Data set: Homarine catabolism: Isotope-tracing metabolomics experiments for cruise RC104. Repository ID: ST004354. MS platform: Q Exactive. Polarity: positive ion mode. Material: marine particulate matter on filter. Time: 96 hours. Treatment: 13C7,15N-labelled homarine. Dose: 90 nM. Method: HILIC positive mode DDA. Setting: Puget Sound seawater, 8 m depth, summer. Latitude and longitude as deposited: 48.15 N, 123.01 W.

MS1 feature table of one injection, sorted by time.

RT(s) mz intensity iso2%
1475 554.8144 6.1e4 -
1475 349.8806 4.7e4 -
1475 169.5154 4.3e4 -
1476 823.7958 5.5e4 -
1476 128.5767 7.0e4 -
1476 235.8517 5.6e4 -
1477 709.7828 7.5e4 -
1477 233.9890 6.2e4 -
1477 250.0506 5.8e4 -
1477 123.6760 5.1e4 -
1477 128.9104 4.4e4 -
1477 273.7343 4.2e4 -
1478 128.9343 6.7e4 -
1479 127.9695 3.9e4 -
1480 212.0738 7.1e4 -
1480 524.8205 4.8e4 -
1480 488.8424 3.7e4 -
1481 123.7213 4.6e4 -
1482 602.8488 8.1e4 -
1482 65.0135 5.4e4 -
1482 613.3374 7.5e4 -
1482 751.7736 5.9e4 -
1482 254.9321 4.6e4 -
1483 531.8313 4.9e4 -
1484 447.3477 6.5e4 -
1486 480.8205 5.5e4 -
1486 396.8662 4.9e4 -
1486 163.9778 4.4e4 -
1487 851.2894 5.8e4 -
1487 101.0254 5.4e4 -
1488 594.8011 7.7e4 -
1488 567.8426 5.0e4 -
1488 84.9642 4.5e4 -
1488 697.8213 6.5e4 -
1488 781.3021 6.5e4 -
1490 546.7925 7.5e4 -
1490 128.9216 4.7e4 -
1491 870.7032 7.1e4 -
1491 83.0393 6.1e4 -
1491 62.9915 3.7e4 -
1492 707.3425 7.8e4 -
1492 252.0452 7.0e4 -
1493 665.3506 7.5e4 -
1494 455.8447 8.0e4 -
1494 224.9122 6.9e4 -
1494 180.1593 6.8e4 -
1494 128.8760 6.7e4 -
1494 89.1078 5.5e4 -
1494 159.0303 4.9e4 -
1495 613.3387 6.5e4 -
